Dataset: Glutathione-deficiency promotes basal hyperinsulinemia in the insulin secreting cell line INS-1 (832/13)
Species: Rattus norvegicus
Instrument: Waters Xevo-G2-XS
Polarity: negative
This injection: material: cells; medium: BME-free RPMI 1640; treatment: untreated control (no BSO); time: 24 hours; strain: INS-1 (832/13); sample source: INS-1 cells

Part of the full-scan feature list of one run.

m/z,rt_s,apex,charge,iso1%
295.263,37,3.9e4,1,17
631.468,37,3.3e4,1,41
286.550,37,2.2e4,-,-
470.207,37,2.2e4,1,34
629.455,37,2.2e4,1,41
653.455,37,2.1e4,1,40
635.498,37,1.9e4,1,33
393.225,37,1.9e4,1,25
297.279,37,1.8e4,-,-
611.499,37,1.6e4,1,31
533.204,37,1.2e4,-,-
371.217,37,1.1e4,1,27
291.232,37,9.9e3,-,-
613.514,37,8.5e3,-,-
539.249,37,7.9e3,-,-
407.351,37,7.9e3,-,-
615.529,37,6.8e3,-,-
657.488,37,6.4e3,1,50
663.404,37,6.1e3,-,-
282.557,38,7.5e4,-,-
368.240,38,2.9e4,-,-
349.235,38,2.5e4,1,22
605.455,38,2.2e4,1,40
366.225,38,1.8e4,1,36
655.472,38,1.1e4,1,40
677.459,38,8.1e3,1,58
891.737,38,7.4e3,1,53
351.251,38,3.7e4,1,19
584.472,38,1.9e4,-,-
280.540,38,1.6e4,-,-
364.209,38,1.2e4,-,-
361.232,38,1.0e4,-,-
581.451,39,3.1e4,1,38
180.032,39,2.4e4,-,-
559.468,39,8.7e4,1,32
386.236,39,2.3e4,1,22
347.218,39,1.6e4,-,-
376.251,39,6.8e3,1,29
137.023,39,8.7e4,1,7
228.069,39,3.4e4,1,11
93.032,39,3.1e4,-,-
579.439,39,7.5e3,-,-
436.294,39,5.6e3,-,-
555.437,39,3.5e4,1,36
259.241,39,3.1e4,-,-
260.102,39,1.6e4,-,-
547.469,39,1.0e4,1,35
839.708,39,8.9e3,1,43
835.671,39,7.2e3,1,56
837.690,39,6.4e3,1,54
257.382,40,7.8e4,-,-
258.401,40,4.4e4,-,-
253.504,40,4.3e4,-,-
340.208,40,3.7e4,-,-
533.688,40,2.0e4,-,-
549.426,40,1.6e4,-,-
531.438,40,6.3e4,1,32
337.234,40,6.1e4,1,18
171.011,40,2.9e4,-,-
811.677,40,2.4e4,1,48
601.443,40,1.4e4,1,35
373.201,40,8.4e3,-,-
573.442,40,6.2e3,-,-
174.022,40,6.1e3,-,-
615.458,40,5.8e3,-,-
360.222,40,4.3e4,1,24
519.437,40,2.1e4,1,30
187.097,40,1.5e4,-,-
321.206,40,8.6e3,-,-
461.293,40,7.7e3,1,31
731.598,40,6.8e3,-,-
239.201,41,2.9e4,1,15
172.956,41,1.4e4,-,-
212.223,41,1.4e4,-,-
200.012,41,1.3e4,-,-
529.422,41,1.2e4,-,-
468.216,41,1.1e4,1,37
1143.726,41,9.5e3,1,65
348.220,41,8.4e3,-,-
904.494,41,6.9e3,1,49
477.391,41,3.5e4,1,26
193.089,41,2.3e4,-,-
866.044,41,1.6e4,-,-
167.061,41,1.5e4,-,-
503.407,41,1.4e4,-,-
867.816,41,1.2e4,-,-
491.406,41,8.4e3,-,-
1119.727,41,7.9e3,1,71
1121.743,41,7.7e3,1,49
196.992,41,7.3e3,-,-
841.800,41,6.9e4,-,-
334.205,41,6.0e4,-,-
857.534,41,4.1e4,1,45
226.187,41,3.6e4,-,-
843.814,41,3.4e4,-,-
182.044,41,3.0e4,-,-
1097.742,41,1.5e4,-,-
1069.709,41,1.3e4,-,-
887.508,41,1.1e4,-,-
483.167,41,9.7e3,-,-
320.191,41,8.7e3,-,-
138.055,41,8.1e3,-,-
1071.728,41,8.0e3,1,48
341.189,41,7.9e3,-,-
1095.726,41,7.5e3,1,60
855.520,41,7.2e3,1,60
367.284,41,5.8e3,-,-
833.537,42,5.6e4,1,33
831.517,42,4.2e4,1,37
663.533,42,3.1e4,1,40
818.029,42,3.0e4,-,-
829.505,42,2.6e4,1,39
223.170,42,1.8e4,-,-
332.174,42,1.2e4,-,-
887.500,42,9.2e3,-,-
901.522,42,5.6e3,-,-
537.259,42,5.5e3,-,-
796.036,42,7.7e4,-,-
809.532,42,7.1e4,1,35
772.026,42,5.8e4,-,-
811.547,42,5.6e4,1,39
767.769,42,5.5e4,-,-
763.455,42,4.9e4,-,-
794.016,42,4.1e4,-,-
316.085,42,3.7e4,-,-
787.455,42,3.2e4,-,-
197.153,42,2.2e4,-,-
434.233,42,1.7e4,-,-
306.175,42,1.4e4,-,-
673.518,42,1.1e4,-,-
886.607,42,9.3e3,-,-
449.358,42,6.6e3,-,-
814.478,42,6.2e3,-,-
785.534,42,8.6e4,1,35
739.455,42,7.7e4,1,41
746.005,42,7.3e4,-,-
755.486,42,6.2e4,1,43
675.537,42,4.5e4,1,49
729.471,42,3.7e4,1,41
364.180,42,3.2e4,-,-
713.440,42,2.4e4,1,39
399.311,42,1.9e4,-,-
677.547,42,1.9e4,-,-
753.472,42,1.7e4,-,-
337.199,42,1.6e4,-,-
373.144,42,1.2e4,-,-
727.451,42,8.2e3,-,-
491.276,42,7.0e3,-,-
691.451,43,3.7e4,1,42
689.433,43,1.4e4,-,-
421.328,43,1.1e4,-,-
462.323,43,1.0e4,-,-
683.502,43,8.9e3,-,-
353.267,43,7.5e3,-,-
419.255,43,6.1e4,1,23
391.223,43,5.5e4,-,-
733.502,43,4.9e4,-,-
400.177,43,4.2e4,-,-
252.107,43,4.0e4,-,-
313.237,43,3.5e4,-,-
417.237,43,3.5e4,1,32
367.145,43,3.3e4,-,-
319.226,43,2.8e4,-,-
415.223,43,2.4e4,-,-
248.973,43,1.4e4,-,-
587.339,43,1.2e4,-,-
183.137,43,1.2e4,-,-
371.278,43,1.1e4,-,-
381.229,43,9.7e3,-,-
543.283,43,8.2e4,-,-
547.320,43,7.9e4,-,-
482.291,43,5.8e4,-,-
192.113,43,4.3e4,-,-
499.317,43,3.7e4,-,-
129.055,43,2.8e4,-,-
341.159,43,2.7e4,-,-
321.242,43,2.5e4,-,-
402.299,43,2.5e4,-,-
693.468,43,2.1e4,-,-
433.329,43,1.9e4,-,-
207.138,43,1.8e4,-,-
705.467,43,1.2e4,-,-
425.365,43,1.1e4,-,-
335.220,43,8.2e3,-,-
978.715,44,7.3e4,1,51
209.154,44,5.5e4,-,-
342.263,44,4.7e4,-,-
356.279,44,4.3e4,-,-
390.263,44,4.3e4,-,-
244.100,44,3.6e4,-,-
447.286,44,3.6e4,-,-
177.090,44,3.3e4,-,-
243.195,44,3.1e4,-,-
439.338,44,2.9e4,-,-
187.132,44,2.9e4,-,-
946.652,44,2.8e4,-,-
190.086,44,2.7e4,-,-
1002.711,44,2.5e4,-,-
370.294,44,2.5e4,-,-
936.654,44,2.5e4,-,-
972.669,44,2.3e4,-,-
382.293,44,2.2e4,-,-
414.260,44,2.0e4,-,-
497.164,44,2.0e4,-,-
1004.731,44,2.0e4,-,-
312.253,44,2.0e4,-,-
939.692,44,2.0e4,-,-
528.270,44,1.8e4,-,-
962.679,44,1.8e4,-,-
338.268,44,1.7e4,-,-
406.260,44,1.6e4,-,-
965.701,44,1.5e4,1,83
411.347,44,1.4e4,-,-
453.392,44,1.4e4,-,-
428.314,44,1.3e4,-,-
998.672,44,1.3e4,-,-
235.168,44,1.2e4,-,-
397.329,44,1.1e4,-,-
328.235,44,1.0e4,-,-
437.320,44,9.9e3,-,-
922.652,44,8.7e4,1,54
872.635,44,8.7e4,1,45
898.653,44,5.9e4,-,-
825.557,44,4.9e4,-,-
315.253,44,4.6e4,1,22
180.065,44,4.6e4,-,-
896.636,44,3.4e4,-,-
914.681,44,3.0e4,-,-
427.319,44,2.3e4,-,-
694.470,44,2.0e4,-,-
860.621,44,1.9e4,-,-
906.624,44,1.7e4,-,-
811.559,44,1.5e4,-,-
835.561,44,1.3e4,-,-
314.240,44,1.0e4,-,-
383.313,44,6.4e3,-,-
780.552,44,8.7e4,1,39
812.539,44,7.5e4,-,-
764.801,44,6.7e4,-,-
880.601,44,6.5e4,1,45
762.786,44,5.3e4,-,-
849.570,44,3.0e4,-,-
327.230,44,2.6e4,-,-
862.553,44,2.2e4,1,55
708.488,44,2.0e4,-,-
722.784,44,1.9e4,-,-
709.479,44,1.7e4,-,-
918.624,44,1.6e4,-,-
905.610,44,1.4e4,-,-
445.268,44,1.3e4,-,-
436.281,44,1.2e4,-,-
480.304,44,1.1e4,-,-
304.236,44,9.8e3,-,-
329.244,44,8.8e3,-,-
890.590,45,8.5e4,1,54
700.496,45,7.7e4,1,37
728.523,45,6.9e4,1,43
699.494,45,6.8e4,-,-
756.555,45,6.4e4,-,-
697.479,45,6.4e4,-,-
726.514,45,6.3e4,1,37
690.503,45,6.3e4,1,35
894.619,45,5.8e4,1,44
698.487,45,5.7e4,-,-
702.505,45,5.4e4,1,40
710.477,45,5.4e4,1,54
766.818,45,4.5e4,-,-
695.464,45,4.4e4,1,65
790.828,45,3.7e4,-,-
781.548,45,3.3e4,-,-
669.447,45,2.7e4,1,59
836.553,45,2.3e4,1,60
784.583,45,2.3e4,-,-
834.563,45,1.4e4,-,-
657.448,45,7.4e3,-,-
686.477,45,7.9e4,1,47
645.449,45,3.9e4,1,42
808.579,45,2.7e4,-,-
810.562,45,2.2e4,-,-
662.475,45,2.1e4,-,-
660.459,45,1.7e4,-,-
676.492,45,9.5e3,-,-
693.452,45,1.2e4,-,-
659.463,45,9.9e3,-,-
156.102,45,7.6e3,-,-
242.104,46,6.4e3,-,-
76.969,46,3.2e4,-,-
129.090,47,1.6e4,-,-
119.015,47,2.5e4,-,-
292.889,47,6.6e3,-,-
232.922,48,3.4e4,-,-
253.217,49,1.3e4,1,24
143.228,49,6.4e4,-,-
896.630,49,7.2e3,1,52
310.207,49,7.1e3,-,-
256.237,50,4.8e4,1,10
158.060,50,1.2e4,-,-
1012.797,50,5.9e3,1,60
1014.810,50,5.6e3,1,57
1036.795,50,5.6e3,-,-
340.202,50,9.5e3,-,-
337.234,50,8.2e3,-,-
171.137,50,5.4e4,1,10
327.181,51,9.8e3,-,-
233.923,51,5.6e3,-,-
311.167,52,5.4e4,-,-
232.925,52,3.8e4,-,-
256.958,52,2.2e4,1,19
843.583,53,1.9e4,-,-
312.170,53,9.5e3,-,-
661.519,53,7.4e3,-,-
819.519,53,5.1e4,1,51
239.125,53,9.2e3,-,-
237.090,53,8.1e3,-,-
255.395,53,6.8e3,-,-
938.687,53,6.7e3,-,-
248.973,54,1.7e4,-,-
323.219,54,1.5e4,1,18
888.670,54,1.0e4,1,51
916.700,54,7.3e3,1,54
795.527,54,2.3e4,1,48
148.039,54,4.0e4,-,-
253.214,55,7.1e3,-,-
265.146,56,1.0e4,1,18
847.606,56,6.3e3,-,-
297.152,56,1.6e4,-,-
269.246,56,9.9e3,-,-
99.924,56,5.6e3,-,-
282.251,56,1.8e4,-,-
295.263,56,1.7e4,1,22
158.937,56,5.9e3,-,-
952.697,57,2.2e4,-,-
928.698,57,4.2e4,1,48
926.683,57,3.4e4,1,42
950.685,57,3.1e4,1,54
898.652,57,1.6e4,1,50
896.633,57,7.0e3,1,55
902.683,57,8.8e4,1,43
924.670,57,7.0e4,1,48
143.382,57,6.0e4,-,-
211.094,57,4.0e4,-,-
143.900,57,1.7e4,-,-
248.970,57,1.7e4,-,-
337.205,57,7.5e3,-,-
976.701,57,6.6e3,-,-
872.637,58,2.8e4,1,51
475.301,58,1.4e4,1,27
248.076,58,1.0e4,-,-
847.619,58,8.5e3,1,66
449.357,58,7.8e3,1,33
225.111,58,5.0e4,-,-
421.328,58,1.3e4,1,29
271.225,58,7.8e3,-,-
261.074,58,5.5e3,-,-
349.166,58,7.3e3,1,25
440.194,59,4.6e4,1,20
226.110,59,5.9e3,-,-
836.480,61,7.6e3,1,48
812.465,61,1.0e4,-,-
838.490,61,1.0e4,-,-
862.484,61,6.5e3,1,43
799.555,62,2.8e4,-,-
823.561,62,1.8e4,-,-
849.575,62,8.7e3,-,-
241.073,63,5.6e3,-,-
129.090,63,1.8e4,1,8
284.267,64,2.2e4,-,-
786.517,64,1.1e4,-,-
165.054,64,9.5e3,-,-
248.973,64,1.6e4,-,-
248.079,64,1.1e4,-,-
812.545,64,7.6e3,-,-
269.246,64,7.1e3,-,-
402.053,64,6.1e3,-,-
107.035,65,1.1e4,-,-
434.025,65,3.1e4,-,-
250.112,65,3.0e4,1,12
357.049,65,1.4e4,-,-
635.127,65,6.0e3,-,-
343.089,65,1.4e4,-,-
293.176,66,8.5e4,1,16
236.104,66,2.9e4,-,-
221.153,66,2.0e4,1,13
220.146,66,7.2e3,-,-
334.055,66,9.8e3,-,-
552.321,67,1.6e4,-,-
593.170,67,1.4e4,1,31
580.351,67,7.1e3,-,-
358.046,67,6.6e3,1,24
167.106,67,6.0e3,-,-
356.047,67,7.8e4,-,-
821.576,67,6.5e3,-,-
398.095,67,3.0e4,1,21
140.984,67,1.1e4,-,-
435.025,67,6.8e3,-,-
248.970,68,1.5e4,-,-
378.084,68,8.9e3,-,-
248.076,68,1.2e4,-,-
810.463,69,1.2e4,-,-
838.489,69,9.9e3,1,45
